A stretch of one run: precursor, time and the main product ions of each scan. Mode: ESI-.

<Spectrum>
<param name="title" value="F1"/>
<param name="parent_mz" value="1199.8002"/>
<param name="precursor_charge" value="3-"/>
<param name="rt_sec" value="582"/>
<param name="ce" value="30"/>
<x>260.1394 275.1180 301.1316 407.1774 461.1870 711.3582 790.3147 986.5580 1038.5642 1081.5825 1082.5817 1145.9471 1178.1608 1193.4661 1193.8085 1194.1315 1194.4636 1199.8029</x>
<RelativeIntensity>17 35 12 24 15 17 12 12 11 48 27 12 15 33 30 38 26 999</RelativeIntensity>
</Spectrum>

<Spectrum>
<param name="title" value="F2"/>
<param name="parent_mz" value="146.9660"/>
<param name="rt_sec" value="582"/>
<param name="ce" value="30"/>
<x>61.9883 102.9486</x>
<RelativeIntensity>999 124</RelativeIntensity>
</Spectrum>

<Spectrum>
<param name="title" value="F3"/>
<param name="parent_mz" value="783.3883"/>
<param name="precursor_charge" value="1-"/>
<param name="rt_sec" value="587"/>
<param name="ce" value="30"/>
<x>74.0844 145.9508 159.8344 193.8087 222.8999 260.0388 379.4118 536.3871 540.0995 772.3987</x>
<RelativeIntensity>566 638 665 584 844 639 582 735 834 999</RelativeIntensity>
</Spectrum>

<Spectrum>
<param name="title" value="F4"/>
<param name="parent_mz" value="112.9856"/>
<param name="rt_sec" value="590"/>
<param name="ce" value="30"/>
<x>50.2801 63.0372 78.2865</x>
<RelativeIntensity>806 940 999</RelativeIntensity>
</Spectrum>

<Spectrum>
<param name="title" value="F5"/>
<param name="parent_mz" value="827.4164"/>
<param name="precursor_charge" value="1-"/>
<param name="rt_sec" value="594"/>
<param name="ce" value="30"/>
<x>68.0647 79.0115 85.0733 426.3038 487.1040 562.8318</x>
<RelativeIntensity>999 140 117 180 152 168</RelativeIntensity>
</Spectrum>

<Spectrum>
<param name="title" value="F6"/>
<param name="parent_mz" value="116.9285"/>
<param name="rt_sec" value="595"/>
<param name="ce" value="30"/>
<x>82.3841 97.4383 100.5318 113.5357</x>
<RelativeIntensity>999 861 725 837</RelativeIntensity>
</Spectrum>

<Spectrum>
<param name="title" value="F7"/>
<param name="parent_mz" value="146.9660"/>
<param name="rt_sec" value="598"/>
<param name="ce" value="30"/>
<x>61.9884 87.9251 102.9486</x>
<RelativeIntensity>999 55 156</RelativeIntensity>
</Spectrum>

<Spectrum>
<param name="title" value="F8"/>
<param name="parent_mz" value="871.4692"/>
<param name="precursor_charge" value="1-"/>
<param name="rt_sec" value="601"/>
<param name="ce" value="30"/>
<x>68.0375 155.0853 368.8696 772.7051</x>
<RelativeIntensity>999 193 198 346</RelativeIntensity>
</Spectrum>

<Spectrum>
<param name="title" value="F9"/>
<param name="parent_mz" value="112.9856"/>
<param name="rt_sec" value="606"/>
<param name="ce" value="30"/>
<x>57.3743 83.2016 86.4436</x>
<RelativeIntensity>999 935 957</RelativeIntensity>
</Spectrum>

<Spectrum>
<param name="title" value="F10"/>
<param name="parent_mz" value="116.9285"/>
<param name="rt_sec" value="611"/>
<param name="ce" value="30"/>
<x>53.8488 55.4250 66.7837 67.9613 69.0038 69.0071 97.4384</x>
<RelativeIntensity>390 285 359 477 999 437 650</RelativeIntensity>
</Spectrum>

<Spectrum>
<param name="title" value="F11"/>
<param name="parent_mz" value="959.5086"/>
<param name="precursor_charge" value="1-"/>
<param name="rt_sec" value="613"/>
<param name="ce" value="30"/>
<x>86.0518 220.6498 239.6383</x>
<RelativeIntensity>995 999 908</RelativeIntensity>
</Spectrum>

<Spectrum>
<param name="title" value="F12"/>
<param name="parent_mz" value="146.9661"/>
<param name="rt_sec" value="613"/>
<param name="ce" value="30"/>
<x>61.9884 87.9252 102.9486 123.9465</x>
<RelativeIntensity>999 43 127 44</RelativeIntensity>
</Spectrum>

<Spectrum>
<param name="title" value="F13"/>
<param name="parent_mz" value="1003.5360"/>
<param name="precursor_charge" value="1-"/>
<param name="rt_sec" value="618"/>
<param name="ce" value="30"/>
<x>97.9018 225.9609 377.1535 711.7883 742.3719 772.3578 862.1199</x>
<RelativeIntensity>588 731 714 820 717 999 758</RelativeIntensity>
</Spectrum>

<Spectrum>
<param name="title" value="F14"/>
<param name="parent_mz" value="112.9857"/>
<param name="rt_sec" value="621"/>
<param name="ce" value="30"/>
<x>63.8363 75.3518 76.0184</x>
<RelativeIntensity>999 901 844</RelativeIntensity>
</Spectrum>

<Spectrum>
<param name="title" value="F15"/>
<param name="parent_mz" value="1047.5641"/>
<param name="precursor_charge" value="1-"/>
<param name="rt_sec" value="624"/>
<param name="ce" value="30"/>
<x>223.1497 359.2762 563.8565 583.8939 757.3970 772.8116 953.2905</x>
<RelativeIntensity>691 631 668 697 999 731 809</RelativeIntensity>
</Spectrum>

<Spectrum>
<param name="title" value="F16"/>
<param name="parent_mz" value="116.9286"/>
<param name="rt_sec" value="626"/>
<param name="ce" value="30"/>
<x>52.0616 68.0793 78.0033 112.1207</x>
<RelativeIntensity>171 999 154 143</RelativeIntensity>
</Spectrum>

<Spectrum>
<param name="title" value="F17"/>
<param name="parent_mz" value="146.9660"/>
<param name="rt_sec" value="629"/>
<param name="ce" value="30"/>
<x>61.9883 87.9253 102.9487</x>
<RelativeIntensity>999 51 145</RelativeIntensity>
</Spectrum>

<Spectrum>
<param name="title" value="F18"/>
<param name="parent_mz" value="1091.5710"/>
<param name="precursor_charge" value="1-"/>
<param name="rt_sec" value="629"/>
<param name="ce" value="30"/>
<x>106.8533 168.0353 238.9565 772.3845 778.0078 838.8499 868.4053</x>
<RelativeIntensity>577 646 619 814 999 995 818</RelativeIntensity>
</Spectrum>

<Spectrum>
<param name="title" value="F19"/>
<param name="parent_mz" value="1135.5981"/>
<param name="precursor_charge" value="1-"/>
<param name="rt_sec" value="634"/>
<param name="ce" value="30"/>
<x>121.0289 169.9720 172.1833 276.2697 286.1263 361.7788 772.2784 774.6058</x>
<RelativeIntensity>865 729 781 724 729 999 983 735</RelativeIntensity>
</Spectrum>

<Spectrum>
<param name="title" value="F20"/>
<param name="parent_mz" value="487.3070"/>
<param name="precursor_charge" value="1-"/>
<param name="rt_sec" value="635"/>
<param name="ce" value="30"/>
<x>78.9287 96.9601 130.9490 457.2954 487.3052</x>
<RelativeIntensity>14 90 12 14 999</RelativeIntensity>
</Spectrum>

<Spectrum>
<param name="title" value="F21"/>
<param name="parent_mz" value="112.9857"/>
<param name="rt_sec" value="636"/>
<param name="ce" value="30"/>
<x>52.1550 58.2437 67.3863</x>
<RelativeIntensity>999 863 865</RelativeIntensity>
</Spectrum>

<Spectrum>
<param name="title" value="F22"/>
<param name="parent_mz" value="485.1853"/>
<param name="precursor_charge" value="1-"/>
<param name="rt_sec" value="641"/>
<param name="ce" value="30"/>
<x>53.9117 67.9411 67.9469 96.9596 152.9855 331.1916 332.1938 485.1817</x>
<RelativeIntensity>68 69 53 80 61 878 98 999</RelativeIntensity>
</Spectrum>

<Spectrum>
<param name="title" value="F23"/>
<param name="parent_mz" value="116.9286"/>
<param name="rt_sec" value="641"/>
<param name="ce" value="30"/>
<x>54.9753 63.1420 66.7531 75.1032 86.5556 93.9400 97.4395 112.6010</x>
<RelativeIntensity>773 918 863 871 916 910 887 999</RelativeIntensity>
</Spectrum>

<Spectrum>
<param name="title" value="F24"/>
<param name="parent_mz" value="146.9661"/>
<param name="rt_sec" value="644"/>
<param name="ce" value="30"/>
<x>61.9883 102.9486</x>
<RelativeIntensity>999 145</RelativeIntensity>
</Spectrum>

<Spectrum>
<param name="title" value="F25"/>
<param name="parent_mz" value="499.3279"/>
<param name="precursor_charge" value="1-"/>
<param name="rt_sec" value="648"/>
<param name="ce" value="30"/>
<x>61.9882 67.9502 67.9542 90.8656 213.2684 499.3316</x>
<RelativeIntensity>158 548 291 98 103 999</RelativeIntensity>
</Spectrum>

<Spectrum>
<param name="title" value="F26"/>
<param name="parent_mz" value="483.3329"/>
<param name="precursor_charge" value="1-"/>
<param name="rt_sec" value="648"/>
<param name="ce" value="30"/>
<x>67.9485 71.9675 73.1053 148.0768 173.1176 180.0670 255.2329 379.4052 432.8625 469.0853 483.3371</x>
<RelativeIntensity>999 128 124 176 156 298 167 137 153 148 812</RelativeIntensity>
</Spectrum>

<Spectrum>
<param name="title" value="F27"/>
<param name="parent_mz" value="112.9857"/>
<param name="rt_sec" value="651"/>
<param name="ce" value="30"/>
<x>52.1466 55.6570 101.0770</x>
<RelativeIntensity>999 739 794</RelativeIntensity>
</Spectrum>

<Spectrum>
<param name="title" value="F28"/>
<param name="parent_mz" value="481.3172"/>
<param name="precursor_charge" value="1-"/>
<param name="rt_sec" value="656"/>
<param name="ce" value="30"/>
<x>96.9599 142.9582 254.0905 291.1712 292.1750 464.8758</x>
<RelativeIntensity>999 329 425 658 500 373</RelativeIntensity>
</Spectrum>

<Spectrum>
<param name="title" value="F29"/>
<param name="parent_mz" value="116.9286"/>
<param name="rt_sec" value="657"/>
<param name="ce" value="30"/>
<x>56.9591 58.9285 59.9498 64.9663 67.0047 72.0985 73.8762 73.8888 77.0010 82.9725 87.8894 89.1253 102.0955 109.9512</x>
<RelativeIntensity>660 875 691 760 754 767 863 979 674 751 718 720 999 860</RelativeIntensity>
</Spectrum>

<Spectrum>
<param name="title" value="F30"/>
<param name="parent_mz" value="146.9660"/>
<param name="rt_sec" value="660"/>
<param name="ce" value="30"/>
<x>61.9884 87.9252 102.9487</x>
<RelativeIntensity>999 46 124</RelativeIntensity>
</Spectrum>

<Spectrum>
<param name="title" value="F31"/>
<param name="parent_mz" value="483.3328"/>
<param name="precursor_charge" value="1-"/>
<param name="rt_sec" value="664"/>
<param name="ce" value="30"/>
<x>150.8958 193.1929 439.0777 483.3355</x>
<RelativeIntensity>85 70 80 999</RelativeIntensity>
</Spectrum>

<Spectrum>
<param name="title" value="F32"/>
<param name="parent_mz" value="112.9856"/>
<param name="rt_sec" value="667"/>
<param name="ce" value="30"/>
<x>65.6572 79.4511 97.4384</x>
<RelativeIntensity>785 999 849</RelativeIntensity>
</Spectrum>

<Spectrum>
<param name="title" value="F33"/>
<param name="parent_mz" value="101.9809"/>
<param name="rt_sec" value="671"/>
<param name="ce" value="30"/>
<x>53.4700 85.8550</x>
<RelativeIntensity>902 999</RelativeIntensity>
</Spectrum>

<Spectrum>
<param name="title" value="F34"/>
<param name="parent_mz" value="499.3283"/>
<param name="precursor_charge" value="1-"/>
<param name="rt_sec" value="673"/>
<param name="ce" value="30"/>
<x>58.0314 94.0482 96.9596 99.9918 133.8841 142.1868 243.7250 307.0385 341.1188 443.3399 499.3305</x>
<RelativeIntensity>68 62 61 60 61 55 75 66 69 72 999</RelativeIntensity>
</Spectrum>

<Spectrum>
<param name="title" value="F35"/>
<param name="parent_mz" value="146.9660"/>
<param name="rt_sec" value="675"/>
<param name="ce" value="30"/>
<x>61.9883 87.9253 102.9486</x>
<RelativeIntensity>999 50 131</RelativeIntensity>
</Spectrum>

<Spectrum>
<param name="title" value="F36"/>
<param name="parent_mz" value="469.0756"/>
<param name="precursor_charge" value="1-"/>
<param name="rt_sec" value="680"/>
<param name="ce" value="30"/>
<x>61.9884 121.0294 181.0661 225.0557 313.0719 313.1077 357.0618 379.0458 401.0876 402.0920 423.2758 469.0747</x>
<RelativeIntensity>78 912 70 103 648 40 120 89 999 93 48 117</RelativeIntensity>
</Spectrum>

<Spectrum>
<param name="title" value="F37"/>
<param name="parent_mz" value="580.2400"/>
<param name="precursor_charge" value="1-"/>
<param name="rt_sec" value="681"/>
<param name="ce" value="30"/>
<x>59.0139 61.9884 517.2463</x>
<RelativeIntensity>352 999 150</RelativeIntensity>
</Spectrum>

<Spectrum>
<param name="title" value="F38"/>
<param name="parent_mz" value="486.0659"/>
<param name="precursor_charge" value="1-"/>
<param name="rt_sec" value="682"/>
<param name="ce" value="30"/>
<x>61.9884 121.0295 225.0565 313.0716 401.0869 486.0652</x>
<RelativeIntensity>999 340 46 205 275 500</RelativeIntensity>
</Spectrum>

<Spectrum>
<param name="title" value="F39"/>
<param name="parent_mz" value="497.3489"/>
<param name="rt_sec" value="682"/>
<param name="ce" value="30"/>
<x>67.9220 67.9260 83.0077 153.8565 160.0047 442.0487 476.0746 497.3472</x>
<RelativeIntensity>448 999 159 190 179 181 185 617</RelativeIntensity>
</Spectrum>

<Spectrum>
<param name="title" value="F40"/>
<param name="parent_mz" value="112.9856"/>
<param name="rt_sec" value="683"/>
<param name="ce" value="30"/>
<x>52.0542 76.0887 81.7715 88.3160 97.4424</x>
<RelativeIntensity>841 999 899 835 854</RelativeIntensity>
</Spectrum>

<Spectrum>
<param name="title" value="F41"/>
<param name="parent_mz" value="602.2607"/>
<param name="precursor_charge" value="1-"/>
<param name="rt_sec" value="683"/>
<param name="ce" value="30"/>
<x>59.0139 61.9884 68.0424 143.9913 355.1931 457.2231 517.2435 542.2008</x>
<RelativeIntensity>999 675 122 402 44 81 184 69</RelativeIntensity>
</Spectrum>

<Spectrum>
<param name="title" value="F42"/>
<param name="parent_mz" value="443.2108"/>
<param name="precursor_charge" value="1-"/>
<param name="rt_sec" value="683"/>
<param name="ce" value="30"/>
<x>69.0089 96.9599 301.1103 367.9679 385.2809 443.2103</x>
<RelativeIntensity>13 13 11 5 5 999</RelativeIntensity>
</Spectrum>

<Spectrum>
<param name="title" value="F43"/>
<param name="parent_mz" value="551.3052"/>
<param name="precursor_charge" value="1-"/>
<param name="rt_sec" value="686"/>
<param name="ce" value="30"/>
<x>68.0929 79.9575 100.9144 136.8251 172.9155 241.9422 551.3051</x>
<RelativeIntensity>36 8 5 5 6 6 999</RelativeIntensity>
</Spectrum>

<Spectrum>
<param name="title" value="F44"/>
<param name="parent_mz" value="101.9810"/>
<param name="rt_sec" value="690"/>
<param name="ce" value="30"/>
<x>70.6207 79.3043 94.2416</x>
<RelativeIntensity>918 758 999</RelativeIntensity>
</Spectrum>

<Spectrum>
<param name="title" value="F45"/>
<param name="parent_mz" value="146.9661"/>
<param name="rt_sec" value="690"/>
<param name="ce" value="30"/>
<x>61.9884 87.9254 102.9488</x>
<RelativeIntensity>999 44 163</RelativeIntensity>
</Spectrum>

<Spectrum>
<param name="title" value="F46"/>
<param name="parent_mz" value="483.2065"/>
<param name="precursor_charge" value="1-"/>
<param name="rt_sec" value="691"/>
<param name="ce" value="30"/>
<x>67.9432 79.9572 80.9650 234.1642 385.2391 401.2351 465.2896 483.2056</x>
<RelativeIntensity>204 119 109 30 131 166 41 999</RelativeIntensity>
</Spectrum>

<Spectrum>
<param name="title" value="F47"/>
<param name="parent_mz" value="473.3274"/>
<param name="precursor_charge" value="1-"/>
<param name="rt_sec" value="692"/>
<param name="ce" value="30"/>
<x>67.8856 71.0501 259.9740 473.3270</x>
<RelativeIntensity>59 12 8 999</RelativeIntensity>
</Spectrum>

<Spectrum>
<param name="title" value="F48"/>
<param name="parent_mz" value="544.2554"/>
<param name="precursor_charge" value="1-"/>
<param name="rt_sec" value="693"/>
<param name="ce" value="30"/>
<x>61.9884 67.9254 67.9295 84.0089 113.0451 130.0274 459.2383 460.2433</x>
<RelativeIntensity>351 327 194 258 57 63 999 114</RelativeIntensity>
</Spectrum>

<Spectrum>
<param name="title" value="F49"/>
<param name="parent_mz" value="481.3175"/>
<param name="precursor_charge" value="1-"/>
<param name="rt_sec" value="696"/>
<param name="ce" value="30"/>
<x>67.9781 73.0294 96.9599 224.2172 236.1587 297.8328 434.7729 481.3213</x>
<RelativeIntensity>138 45 77 26 29 29 26 999</RelativeIntensity>
</Spectrum>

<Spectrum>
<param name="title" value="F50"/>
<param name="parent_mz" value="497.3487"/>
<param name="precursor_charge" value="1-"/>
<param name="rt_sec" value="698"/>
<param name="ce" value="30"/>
<x>115.9809 451.3465 469.0663 497.3512</x>
<RelativeIntensity>50 109 61 999</RelativeIntensity>
</Spectrum>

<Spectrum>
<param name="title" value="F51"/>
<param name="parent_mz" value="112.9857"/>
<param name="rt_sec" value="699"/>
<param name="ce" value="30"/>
<x>76.7784 87.4849 97.0753</x>
<RelativeIntensity>993 882 999</RelativeIntensity>
</Spectrum>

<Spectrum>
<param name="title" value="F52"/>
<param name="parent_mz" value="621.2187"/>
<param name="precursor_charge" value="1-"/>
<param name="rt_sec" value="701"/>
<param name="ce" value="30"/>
<x>68.0122 121.0294 313.0717 621.2170</x>
<RelativeIntensity>112 999 52 482</RelativeIntensity>
</Spectrum>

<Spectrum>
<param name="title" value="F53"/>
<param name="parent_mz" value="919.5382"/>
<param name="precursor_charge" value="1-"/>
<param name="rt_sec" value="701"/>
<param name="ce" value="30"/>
<x>459.2389 460.2422</x>
<RelativeIntensity>999 195</RelativeIntensity>
</Spectrum>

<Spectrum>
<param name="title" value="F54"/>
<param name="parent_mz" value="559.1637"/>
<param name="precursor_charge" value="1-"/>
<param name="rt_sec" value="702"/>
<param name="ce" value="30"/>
<x>103.9200 115.9204 116.9283 295.3219 300.7383 485.1642 515.0969 515.1737 516.1758 529.1508 541.1594 559.1631</x>
<RelativeIntensity>99 33 295 39 34 75 41 759 132 90 35 999</RelativeIntensity>
</Spectrum>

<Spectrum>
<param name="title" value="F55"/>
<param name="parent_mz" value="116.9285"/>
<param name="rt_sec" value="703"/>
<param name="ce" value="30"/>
<x>51.6803 54.9142 58.4622 63.9909 66.4850 70.8954</x>
<RelativeIntensity>875 926 958 907 999 959</RelativeIntensity>
</Spectrum>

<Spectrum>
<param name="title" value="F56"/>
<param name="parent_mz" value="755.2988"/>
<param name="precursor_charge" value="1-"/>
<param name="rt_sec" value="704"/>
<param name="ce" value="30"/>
<x>62.7932 70.6173 70.6219 84.5311 121.0295 145.8108 182.3352 199.4994</x>
<RelativeIntensity>491 433 535 513 999 503 497 540</RelativeIntensity>
</Spectrum>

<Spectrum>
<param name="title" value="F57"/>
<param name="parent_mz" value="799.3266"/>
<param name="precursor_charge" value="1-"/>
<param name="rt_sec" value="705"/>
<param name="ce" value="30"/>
<x>61.7756 92.4545 97.4356 97.4424 101.7147 114.5547 121.0294 207.1017 246.4953 772.3973</x>
<RelativeIntensity>221 186 486 999 217 211 541 248 227 378</RelativeIntensity>
</Spectrum>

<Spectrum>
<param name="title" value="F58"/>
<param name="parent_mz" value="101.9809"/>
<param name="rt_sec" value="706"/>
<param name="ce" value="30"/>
<x>58.5099 78.5448 78.6823</x>
<RelativeIntensity>886 999 764</RelativeIntensity>
</Spectrum>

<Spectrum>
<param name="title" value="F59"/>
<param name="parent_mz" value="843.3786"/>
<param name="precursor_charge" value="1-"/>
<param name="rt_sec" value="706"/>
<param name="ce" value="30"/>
<x>121.0300 127.9855 234.8608 275.2358 342.2948</x>
<RelativeIntensity>924 890 943 840 999</RelativeIntensity>
</Spectrum>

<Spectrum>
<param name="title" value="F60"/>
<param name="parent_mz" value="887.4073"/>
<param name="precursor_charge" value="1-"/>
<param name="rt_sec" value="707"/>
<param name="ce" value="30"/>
<x>70.6204 100.4984 121.0295 359.3924</x>
<RelativeIntensity>797 773 999 739</RelativeIntensity>
</Spectrum>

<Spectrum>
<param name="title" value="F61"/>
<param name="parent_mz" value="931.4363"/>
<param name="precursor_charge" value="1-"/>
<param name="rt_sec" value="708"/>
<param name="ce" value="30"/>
<x>121.0292 193.2132 399.1457 644.1124 673.8898 727.2601 772.3771</x>
<RelativeIntensity>999 771 810 802 713 740 760</RelativeIntensity>
</Spectrum>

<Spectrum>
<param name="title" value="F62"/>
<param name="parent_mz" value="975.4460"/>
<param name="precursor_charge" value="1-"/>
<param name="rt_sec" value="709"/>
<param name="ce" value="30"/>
<x>121.0293 213.1796 377.9576 561.9654 622.6028 772.3975</x>
<RelativeIntensity>972 761 719 794 869 999</RelativeIntensity>
</Spectrum>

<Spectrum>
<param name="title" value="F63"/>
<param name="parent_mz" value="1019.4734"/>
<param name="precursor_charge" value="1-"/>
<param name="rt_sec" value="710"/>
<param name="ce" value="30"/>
<x>102.8833 121.0300 123.0081 151.9321 197.1248 522.9569 865.0257 915.6314 926.1064</x>
<RelativeIntensity>579 999 702 670 639 690 773 688 750</RelativeIntensity>
</Spectrum>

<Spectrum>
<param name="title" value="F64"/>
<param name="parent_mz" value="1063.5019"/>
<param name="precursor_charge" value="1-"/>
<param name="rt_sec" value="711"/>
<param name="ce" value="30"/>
<x>76.9530 83.8731 206.7654 386.1234 670.6027</x>
<RelativeIntensity>921 798 881 999 994</RelativeIntensity>
</Spectrum>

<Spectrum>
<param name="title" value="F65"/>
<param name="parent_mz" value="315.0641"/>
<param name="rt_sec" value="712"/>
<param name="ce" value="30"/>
<x>135.0454 136.0484 137.0510 149.0609 150.0638 151.0365 151.0663 159.8148 166.0589 171.0421 175.0195 195.0266 215.0325 223.0286 235.0387 255.0451 275.0512 315.0645</x>
<RelativeIntensity>124 189 100 196 139 464 99 85 128 99 442 835 768 123 999 515 604 178</RelativeIntensity>
</Spectrum>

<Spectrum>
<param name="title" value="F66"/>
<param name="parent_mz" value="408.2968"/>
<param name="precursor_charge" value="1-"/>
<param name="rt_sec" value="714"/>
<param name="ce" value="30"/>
<x>50.9127 59.0139 194.1038 195.1145 235.7822 252.9901 318.2656 362.2912</x>
<RelativeIntensity>129 133 507 304 139 151 999 985</RelativeIntensity>
</Spectrum>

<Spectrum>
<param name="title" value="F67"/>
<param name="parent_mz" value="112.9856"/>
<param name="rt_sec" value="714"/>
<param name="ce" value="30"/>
<x>60.0297 62.7144 64.9435</x>
<RelativeIntensity>999 976 892</RelativeIntensity>
</Spectrum>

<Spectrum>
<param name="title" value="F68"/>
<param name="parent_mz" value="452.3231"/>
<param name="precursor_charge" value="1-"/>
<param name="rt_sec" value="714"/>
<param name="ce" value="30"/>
<x>76.8737 115.8612 362.2919 406.2664 407.2792 411.2318</x>
<RelativeIntensity>121 159 269 250 999 146</RelativeIntensity>
</Spectrum>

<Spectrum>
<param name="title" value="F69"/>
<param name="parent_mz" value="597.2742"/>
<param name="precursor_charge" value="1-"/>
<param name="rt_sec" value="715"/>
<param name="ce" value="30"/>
<x>96.9599 597.2736</x>
<RelativeIntensity>355 999</RelativeIntensity>
</Spectrum>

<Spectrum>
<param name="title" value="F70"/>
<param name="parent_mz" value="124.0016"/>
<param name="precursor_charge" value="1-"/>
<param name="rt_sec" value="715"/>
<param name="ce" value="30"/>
<x>56.6532 76.9586 89.9452 97.4410 116.6869</x>
<RelativeIntensity>742 749 842 999 896</RelativeIntensity>
</Spectrum>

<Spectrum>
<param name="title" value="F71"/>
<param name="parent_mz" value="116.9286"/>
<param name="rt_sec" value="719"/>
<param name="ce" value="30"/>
<x>57.7368 70.3186 98.4762</x>
<RelativeIntensity>919 999 891</RelativeIntensity>
</Spectrum>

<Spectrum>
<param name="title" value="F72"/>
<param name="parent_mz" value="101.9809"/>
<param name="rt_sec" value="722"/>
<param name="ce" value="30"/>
<x>53.1172 61.6448 67.9053 69.7328 97.4419</x>
<RelativeIntensity>99 105 999 111 355</RelativeIntensity>
</Spectrum>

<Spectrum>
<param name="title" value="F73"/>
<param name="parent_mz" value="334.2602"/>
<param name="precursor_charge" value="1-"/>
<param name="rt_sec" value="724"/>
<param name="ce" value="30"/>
<x>119.8397 144.9440 190.0805 190.0981</x>
<RelativeIntensity>884 976 960 999</RelativeIntensity>
</Spectrum>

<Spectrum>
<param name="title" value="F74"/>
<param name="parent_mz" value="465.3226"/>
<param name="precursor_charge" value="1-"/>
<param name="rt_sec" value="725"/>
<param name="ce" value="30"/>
<x>68.9478 73.0295 96.9600 329.2517 347.2593 401.3071 421.2953 465.3158</x>
<RelativeIntensity>21 375 439 25 52 20 38 999</RelativeIntensity>
</Spectrum>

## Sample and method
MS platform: Thermo Scientific Q Exactive Plus
